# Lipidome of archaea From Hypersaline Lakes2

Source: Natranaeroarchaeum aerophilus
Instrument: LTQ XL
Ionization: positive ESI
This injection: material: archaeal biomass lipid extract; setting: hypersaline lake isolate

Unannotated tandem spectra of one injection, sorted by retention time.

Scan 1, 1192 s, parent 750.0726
175.014 1, 176.956 1, 320.259 1, 330.187 1, 366.093 5, 368.264 27, 396.662 1, 406.288 1, 453.178 4, 454.028 2, 473.289 3, 475.111 43, 476.250 7, 477.227 1, 579.076 2, 635.352 1, 663.408 3, 671.568 2, 689.107 1, 712.736 2, 721.358 1, 730.240 6, 731.185 15, 733.184 100, 734.269 11, 747.990 6.

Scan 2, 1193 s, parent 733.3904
153.023 1, 155.129 4, 166.957 1, 168.931 3, 172.961 5, 195.033 1, 196.876 5, 211.026 3, 224.875 2, 301.288 2, 337.229 3, 339.089 36, 340.257 6, 354.994 10, 357.237 89, 358.202 19, 435.167 13, 436.113 2, 453.028 100, 454.039 22, 635.186 6, 636.233 2.

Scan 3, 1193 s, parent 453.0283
95.131 2, 97.063 9, 99.032 20, 111.111 16, 112.012 1, 113.038 8, 125.093 12, 127.050 6, 129.174 1, 139.148 6, 141.123 3, 152.916 3, 155.112 10, 155.984 4, 167.121 2, 169.110 4, 169.946 1, 172.946 96, 173.970 3, 184.174 2, 195.221 2, 196.012 2, 197.174 5, 210.969 4, 223.116 2, 225.127 4, 299.100 1, 319.262 1, 337.149 2, 355.058 100, 355.975 14, 435.123 5, 436.265 2.

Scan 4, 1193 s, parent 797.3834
173.007 3, 343.173 4, 344.185 1, 345.298 5, 355.059 5, 356.374 2, 401.245 5, 402.327 1, 435.114 1, 452.997 100, 454.130 19, 517.117 1, 577.116 1, 591.194 4, 605.068 1, 631.159 1, 632.940 2, 645.223 1, 647.209 2, 671.290 2, 673.141 1, 685.161 3, 686.274 2, 687.275 1, 697.500 3, 698.661 3, 699.359 10, 700.463 6, 713.137 1, 740.577 1, 741.225 4, 742.162 2, 795.394 1.

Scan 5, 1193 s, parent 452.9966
95.072 2, 97.030 6, 98.971 21, 111.040 12, 113.068 5, 125.084 7, 127.147 5, 139.102 4, 153.067 3, 155.050 12, 167.096 3, 169.056 5, 170.114 1, 172.949 76, 173.905 2, 183.062 5, 196.869 4, 211.101 3, 225.215 1, 299.327 1, 337.140 2, 355.066 100, 356.198 16, 435.166 4.

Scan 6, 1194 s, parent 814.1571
194.838 1, 343.101 1, 345.226 1, 453.007 5, 454.172 2, 473.299 2, 475.020 8, 517.145 1, 537.154 5, 538.206 1, 539.221 30, 540.293 11, 541.207 1, 735.303 1, 736.429 1, 777.156 1, 793.213 2, 794.544 5, 795.284 50, 796.313 59, 797.356 100, 812.267 1.

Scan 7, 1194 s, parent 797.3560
172.897 2, 219.168 2, 231.155 1, 341.179 1, 343.271 4, 344.237 2, 345.065 3, 355.133 4, 399.040 2, 401.182 4, 435.009 2, 453.050 100, 454.126 15, 577.150 2, 591.393 4, 592.124 2, 605.250 2, 631.207 1, 632.271 1, 647.141 2, 658.734 1, 671.087 4, 672.208 1, 673.206 1, 685.361 2, 687.280 3, 697.452 5, 698.413 4, 699.483 11, 713.098 2, 725.288 2, 727.297 1, 739.257 3, 740.484 3, 741.339 4, 795.336 3.

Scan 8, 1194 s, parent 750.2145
338.049 1, 366.329 1, 367.100 2, 368.189 35, 454.244 1, 473.268 3, 475.134 32, 476.268 6, 671.252 1, 706.479 1, 714.314 1, 731.094 13, 733.147 100, 734.108 8, 739.158 1.

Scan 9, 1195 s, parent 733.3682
153.104 2, 155.086 3, 167.018 2, 168.824 5, 172.970 5, 183.089 3, 197.043 3, 209.078 1, 210.989 3, 224.809 2, 301.153 2, 337.165 3, 339.104 33, 340.228 5, 355.039 10, 357.208 71, 358.252 11, 435.102 13, 436.169 3, 453.000 100, 454.024 19, 634.463 1, 635.314 7, 636.187 2.

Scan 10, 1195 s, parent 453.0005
95.042 4, 98.908 26, 109.047 2, 113.096 2, 125.163 14, 126.972 10, 136.964 1, 139.121 7, 141.052 9, 153.110 8, 154.975 13, 167.184 1, 169.116 11, 172.932 100, 174.039 2, 181.072 3, 183.084 4, 197.207 2, 210.824 2, 225.073 1, 299.153 3, 337.019 2, 355.050 96, 356.230 23, 435.148 8.

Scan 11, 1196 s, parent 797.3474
173.041 4, 343.246 5, 344.284 2, 345.245 4, 355.118 4, 399.276 1, 401.234 5, 402.269 2, 435.102 1, 453.058 100, 454.086 21, 517.091 1, 577.112 2, 591.261 5, 605.155 1, 619.023 2, 631.177 1, 645.262 2, 646.645 2, 647.346 2, 659.247 1, 671.190 2, 685.238 4, 697.446 3, 698.647 2, 699.415 11, 700.377 7, 713.223 1, 727.334 2, 739.240 1, 740.419 1, 741.282 4, 742.204 1, 795.357 1.

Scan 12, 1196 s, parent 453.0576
97.103 6, 99.087 20, 110.979 12, 112.038 3, 113.053 6, 124.984 5, 126.065 1, 127.083 6, 139.044 4, 141.128 5, 153.044 2, 155.117 9, 167.043 2, 169.082 3, 170.050 1, 172.984 74, 173.962 1, 182.226 1, 183.149 4, 195.066 1, 197.029 4, 210.928 5, 225.080 2, 299.248 1, 355.132 100, 356.123 13, 435.177 6.

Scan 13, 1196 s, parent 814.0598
429.357 1, 453.132 9, 454.163 3, 473.205 4, 475.157 11, 517.038 3, 521.225 2, 537.121 10, 538.128 4, 539.113 62, 540.273 19, 541.221 3, 552.304 1, 714.393 1, 735.400 4, 736.428 4, 776.947 1, 793.291 3, 794.618 14, 795.250 100, 796.245 88, 797.307 99, 811.526 4, 812.449 1.

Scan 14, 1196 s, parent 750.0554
194.999 1, 221.007 2, 282.999 2, 309.124 2, 365.015 3, 366.220 5, 367.197 2, 368.234 28, 406.253 2, 414.236 1, 453.187 7, 455.274 2, 473.174 5, 475.168 62, 476.107 17, 477.053 2, 549.229 2, 579.197 1, 627.816 1, 663.129 3, 664.212 1, 670.590 1, 671.445 3, 679.657 2, 690.261 1, 705.308 1, 713.065 2, 715.336 2, 720.791 1, 730.605 7, 731.275 20, 732.472 12, 733.239 100, 734.094 13, 738.864 2, 748.017 7.

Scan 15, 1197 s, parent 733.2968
153.042 2, 155.045 3, 167.081 1, 169.010 3, 172.919 6, 183.080 3, 196.928 4, 210.826 3, 223.110 1, 225.156 1, 301.130 2, 337.178 4, 339.098 32, 340.264 5, 354.932 11, 357.181 90, 358.103 17, 435.158 11, 436.133 2, 453.046 100, 454.116 20, 455.177 1, 635.039 6, 636.232 1.

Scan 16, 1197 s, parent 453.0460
97.124 5, 98.980 22, 99.958 2, 111.123 13, 113.056 5, 125.064 12, 127.014 6, 127.985 1, 138.964 10, 140.981 8, 153.051 4, 155.000 9, 155.922 2, 166.945 4, 169.004 4, 172.908 86, 173.897 2, 180.929 1, 183.166 7, 196.952 4, 211.112 5, 222.834 2, 225.174 2, 297.135 1, 355.043 100, 356.115 20, 435.238 10.

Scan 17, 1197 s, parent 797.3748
172.994 4, 343.193 5, 344.344 1, 345.224 4, 355.121 5, 401.183 5, 402.205 1, 435.205 1, 453.147 100, 454.058 18, 517.011 2, 577.089 2, 591.124 4, 592.172 1, 605.123 2, 631.277 1, 633.160 1, 645.246 1, 647.120 4, 659.153 1, 671.373 2, 685.181 3, 697.384 2, 698.491 2, 699.435 13, 700.468 6, 713.267 1, 727.319 1, 739.212 1, 741.280 4, 742.202 1, 795.206 1.

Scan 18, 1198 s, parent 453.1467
95.087 2, 97.048 10, 98.945 18, 111.079 13, 113.069 6, 125.070 10, 126.972 8, 139.100 5, 153.063 4, 155.007 10, 167.106 3, 168.904 8, 172.836 83, 174.116 2, 183.071 3, 197.021 4, 211.198 3, 225.072 1, 299.067 2, 355.043 100, 356.102 18, 397.128 1, 435.196 7, 436.191 1.

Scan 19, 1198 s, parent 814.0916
343.205 1, 383.694 1, 453.158 8, 454.141 1, 473.177 3, 475.159 8, 517.033 2, 518.138 1, 537.073 8, 538.121 3, 539.204 49, 540.167 17, 541.093 3, 736.460 3, 795.193 76, 796.253 70, 797.268 100, 811.300 2.

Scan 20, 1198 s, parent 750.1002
194.888 2, 300.138 1, 365.287 2, 366.160 4, 367.169 2, 368.259 27, 406.307 2, 453.132 4, 454.753 1, 473.079 6, 475.129 65, 476.052 17, 477.131 2, 548.446 1, 559.131 1, 663.151 2, 671.445 1, 704.101 1, 730.181 3, 731.208 19, 733.136 100, 734.255 3, 738.737 2, 740.201 2, 748.393 5.

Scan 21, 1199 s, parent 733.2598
152.995 1, 155.028 3, 168.982 4, 172.908 6, 181.053 1, 183.072 2, 193.152 1, 196.910 4, 210.866 4, 223.084 1, 301.207 2, 337.305 3, 339.040 30, 340.265 7, 355.048 10, 357.106 84, 358.239 17, 435.252 13, 436.205 2, 453.110 100, 454.176 18, 634.635 1, 635.237 6, 636.197 1.

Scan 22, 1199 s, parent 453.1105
98.936 28, 113.041 9, 125.146 10, 126.113 2, 127.078 4, 136.968 2, 139.062 4, 141.039 7, 153.158 5, 155.062 12, 167.167 3, 168.937 4, 173.021 93, 173.965 4, 180.167 2, 183.130 6, 194.116 1, 195.039 3, 197.090 4, 211.020 3, 298.992 3, 337.136 4, 355.038 100, 356.035 23, 435.302 3, 436.159 1.

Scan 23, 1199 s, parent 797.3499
172.977 4, 343.278 4, 344.183 1, 345.228 5, 355.089 4, 399.279 1, 401.135 5, 452.980 100, 454.056 22, 517.002 1, 577.104 1, 591.135 4, 605.130 1, 631.143 1, 633.217 1, 645.231 1, 647.230 3, 671.033 2, 685.159 3, 687.411 1, 697.413 2, 698.624 2, 699.336 13, 700.347 7, 713.282 1, 727.176 1, 739.342 1, 741.274 4, 742.352 2, 795.361 2.

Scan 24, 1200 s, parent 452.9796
95.108 2, 97.050 8, 98.932 20, 111.127 12, 113.098 5, 125.021 11, 126.954 5, 139.064 5, 141.135 5, 153.060 3, 155.106 11, 167.072 2, 169.076 5, 172.912 64, 173.964 1, 182.964 6, 196.901 4, 210.924 3, 211.869 1, 222.993 1, 280.925 2, 299.212 1, 355.012 100, 356.078 19, 435.133 5, 436.134 1.

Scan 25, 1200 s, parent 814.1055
194.826 2, 361.098 1, 428.291 1, 453.057 7, 454.152 2, 473.181 3, 474.474 1, 475.185 11, 517.078 2, 518.180 1, 534.896 1, 537.127 9, 538.488 7, 539.155 48, 540.176 16, 541.227 3, 552.138 1, 735.452 3, 736.318 1, 793.459 2, 794.589 11, 795.234 69, 796.291 71, 797.279 100, 811.378 3, 812.267 2.

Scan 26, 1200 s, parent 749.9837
309.279 2, 315.935 2, 365.050 1, 366.148 2, 367.431 4, 368.219 16, 405.398 2, 406.062 3, 412.086 2, 453.222 6, 454.287 3, 457.188 1, 473.105 7, 475.167 100, 476.140 21, 477.097 2, 479.423 2, 504.830 1, 548.158 3, 549.065 4, 655.170 1, 663.333 2, 664.247 1, 671.571 4, 690.384 1, 712.687 2, 713.368 1, 714.742 3, 730.220 11, 731.257 22, 732.505 14, 733.222 81, 734.177 5, 739.906 1, 747.202 2, 748.356 7.

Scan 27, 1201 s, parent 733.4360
155.145 3, 167.088 1, 168.991 4, 173.006 5, 181.047 1, 183.040 2, 197.004 3, 210.905 3, 224.818 1, 283.092 1, 301.008 2, 337.197 3, 339.070 37, 340.241 8, 355.017 10, 356.160 3, 357.176 83, 358.270 15, 435.144 13, 436.188 2, 453.043 100, 454.022 23, 635.152 6, 636.269 3.

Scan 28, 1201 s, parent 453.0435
95.039 1, 98.049 2, 99.086 23, 110.979 17, 113.150 9, 125.042 4, 127.114 7, 139.135 2, 139.991 2, 141.145 7, 155.009 17, 166.921 2, 173.006 100, 174.005 1, 181.073 1, 182.933 6, 195.174 2, 197.105 6, 211.086 3, 223.226 1, 225.070 4, 277.267 2, 280.994 3, 299.210 3, 337.301 4, 355.043 92, 356.187 19, 435.231 6, 436.262 2.

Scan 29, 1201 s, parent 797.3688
172.909 3, 343.108 5, 345.316 4, 355.100 5, 401.136 5, 402.293 1, 453.128 100, 454.087 16, 517.187 2, 577.014 2, 591.117 4, 605.135 2, 633.167 1, 645.178 1, 647.242 3, 659.235 1, 671.208 2, 685.225 3, 697.341 2, 698.334 1, 699.379 12, 700.456 6, 713.160 2, 727.242 2, 739.328 1, 741.280 4, 742.350 1.

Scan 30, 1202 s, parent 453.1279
95.004 1, 99.072 23, 109.033 1, 111.100 10, 112.093 2, 113.087 8, 125.137 7, 127.062 7, 139.083 4, 140.981 6, 153.180 2, 154.185 1, 154.933 15, 172.912 72, 174.054 2, 183.098 4, 196.885 3, 198.113 1, 210.988 2, 225.041 3, 337.217 2, 355.036 100, 356.162 17, 435.090 5, 436.174 2.

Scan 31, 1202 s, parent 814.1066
194.934 2, 344.088 1, 453.066 7, 454.173 2, 473.040 4, 475.178 10, 517.399 1, 521.076 1, 535.229 1, 536.613 2, 537.226 11, 538.172 5, 539.216 54, 540.235 14, 541.279 4, 552.447 1, 735.372 2, 736.526 1, 777.168 1, 793.418 2, 794.321 4, 795.351 78, 796.505 100, 797.357 77, 811.209 2.

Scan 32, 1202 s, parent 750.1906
194.956 2, 283.304 1, 309.161 1, 365.183 1, 366.103 5, 367.177 1, 368.154 44, 406.056 2, 407.231 1, 453.222 3, 454.042 2, 471.122 1, 473.241 9, 475.083 60, 476.091 14, 477.144 2, 487.248 1, 549.205 1, 564.097 1, 663.211 1, 672.428 2, 702.654 1, 715.142 1, 730.245 2, 731.207 17, 732.459 11, 733.149 100, 734.186 4, 748.305 5, 750.199 3.

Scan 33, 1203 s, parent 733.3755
155.055 3, 167.128 1, 168.971 3, 173.012 4, 182.865 3, 196.885 3, 211.040 3, 224.997 2, 301.270 3, 337.238 3, 339.070 33, 340.175 8, 354.400 1, 355.107 9, 357.132 90, 358.201 17, 435.129 11, 436.069 3, 453.065 100, 454.154 19, 635.056 6, 636.151 3.

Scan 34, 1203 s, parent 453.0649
97.073 8, 98.993 28, 109.144 1, 111.036 16, 111.931 1, 113.082 9, 125.065 6, 126.921 12, 139.069 5, 141.178 5, 142.152 1, 153.017 3, 155.104 7, 167.134 2, 172.919 100, 183.150 6, 183.913 1, 195.088 1, 197.050 4, 221.176 1, 225.132 1, 299.038 4, 300.318 1, 355.122 89, 356.181 16, 435.119 5, 436.257 2.

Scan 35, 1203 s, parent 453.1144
95.134 2, 97.119 7, 98.915 20, 111.136 13, 112.960 9, 125.033 10, 127.036 5, 139.050 5, 141.020 6, 153.110 6, 154.973 13, 167.043 2, 169.026 5, 169.979 1, 172.869 76, 181.097 1, 183.051 3, 194.926 2, 196.940 4, 210.917 4, 225.118 2, 355.105 100, 356.148 19, 435.119 6.

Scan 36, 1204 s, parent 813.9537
194.887 4, 247.101 1, 343.253 1, 344.341 1, 430.167 1, 453.124 8, 454.045 4, 454.863 1, 473.069 6, 475.166 17, 516.947 2, 521.176 1, 534.955 1, 536.196 2, 537.218 14, 538.451 7, 539.087 52, 540.159 17, 541.246 4, 735.442 4, 736.399 2, 793.192 3, 794.745 20, 795.371 100, 796.257 55, 797.318 56, 811.248 2, 812.396 2.

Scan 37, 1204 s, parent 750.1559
194.952 4, 309.111 1, 366.012 4, 367.057 3, 368.259 39, 406.122 2, 453.068 3, 473.201 13, 475.070 70, 476.172 18, 477.166 2, 505.586 1, 548.531 2, 671.581 1, 672.451 1, 730.044 3, 731.194 20, 733.114 100, 734.193 3, 740.296 1, 748.291 6.

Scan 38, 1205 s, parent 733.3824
154.967 4, 169.099 3, 173.025 5, 180.980 1, 183.078 3, 197.060 2, 210.971 2, 224.933 2, 301.124 1, 301.974 1, 337.169 3, 339.086 27, 340.132 8, 355.005 14, 357.115 90, 358.115 20, 435.060 12, 436.193 2, 453.052 100, 454.174 20, 634.653 1, 635.286 5, 636.261 2.

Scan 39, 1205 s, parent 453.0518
97.106 8, 99.025 26, 111.083 11, 113.098 4, 127.019 5, 139.105 4, 141.147 4, 153.112 4, 154.965 6, 166.884 1, 169.196 4, 172.892 72, 183.095 6, 197.027 5, 211.090 1, 225.065 2, 337.079 2, 355.089 100, 356.028 19, 436.031 1.

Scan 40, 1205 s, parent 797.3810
172.970 3, 343.155 4, 344.243 1, 345.230 4, 346.198 1, 355.161 4, 356.172 1, 399.189 1, 401.320 5, 453.076 100, 454.067 18, 517.171 2, 577.157 2, 591.137 4, 592.144 1, 605.083 1, 619.235 1, 631.266 1, 645.028 1, 647.207 2, 659.284 1, 671.329 2, 685.240 3, 697.344 3, 698.573 3, 699.399 10, 700.482 7, 713.263 1, 727.268 1, 739.270 1, 741.130 5, 742.249 2, 795.362 1.
